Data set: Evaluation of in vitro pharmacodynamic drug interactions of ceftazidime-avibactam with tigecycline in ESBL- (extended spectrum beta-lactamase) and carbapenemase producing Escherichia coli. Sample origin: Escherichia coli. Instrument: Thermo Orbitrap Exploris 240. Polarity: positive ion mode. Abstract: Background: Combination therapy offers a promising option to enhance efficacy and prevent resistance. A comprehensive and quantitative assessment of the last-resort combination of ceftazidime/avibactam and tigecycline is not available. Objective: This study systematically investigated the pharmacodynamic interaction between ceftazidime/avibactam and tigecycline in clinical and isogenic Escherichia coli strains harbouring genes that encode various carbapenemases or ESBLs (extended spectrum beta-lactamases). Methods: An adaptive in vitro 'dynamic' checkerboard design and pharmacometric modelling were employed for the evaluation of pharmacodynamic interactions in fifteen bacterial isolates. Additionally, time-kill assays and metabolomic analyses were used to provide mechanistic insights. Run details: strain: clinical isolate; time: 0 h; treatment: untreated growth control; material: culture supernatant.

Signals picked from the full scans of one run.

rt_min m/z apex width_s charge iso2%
10.09 475.2395 2.2e6 18 1 -
10.09 473.2240 7.4e5 9 1 -
10.09 308.1239 6.2e5 6 - -
10.10 106.0497 6.8e6 3 - -
10.10 269.1132 6.0e6 7 1 -
10.10 291.0973 4.8e6 7 1 -
10.10 341.0455 6.9e5 6 - -
10.10 458.2969 6.8e5 6 1 -
10.10 244.1655 6.1e5 9 - -
10.12 190.1185 2.9e6 6 1 -
10.12 751.3720 1.4e6 8 1 -
10.12 304.1499 6.2e5 9 - -
10.13 414.2093 1.8e6 6 1 -
10.13 179.1284 1.8e6 8 - -
10.13 87.0552 1.8e6 7 - -
10.13 256.1424 1.0e6 7 - -
10.13 260.1239 6.6e5 9 - -
10.13 358.2465 6.5e5 9 - -
10.15 569.2757 9.0e5 19 - -
10.15 84.0806 6.4e5 15 - -
10.17 175.1076 1.6e6 10 - -
10.17 122.0828 1.2e6 6 - -
10.17 437.2505 6.8e5 8 - -
10.17 515.2568 6.7e5 7 - -
10.18 587.2599 3.5e6 8 1 5
10.18 269.2221 6.2e5 14 - -
10.20 88.0392 5.2e6 7 1 -
10.20 251.1501 3.9e6 41 - -
10.20 270.1577 3.9e6 15 1 -
10.20 191.1025 3.5e6 9 1 -
10.20 83.0602 1.3e6 9 - -
10.20 561.7981 1.0e6 8 2 -
10.20 110.0712 7.3e5 13 - -
10.20 513.3138 6.8e5 7 - -
10.21 384.1875 4.8e6 9 1 -
10.21 270.1810 2.4e6 14 1 -
10.21 457.2401 1.6e6 11 1 -
10.21 131.1177 8.3e5 106 - -
10.21 67.2906 6.7e5 16 - -
10.21 354.2132 6.1e5 12 - -
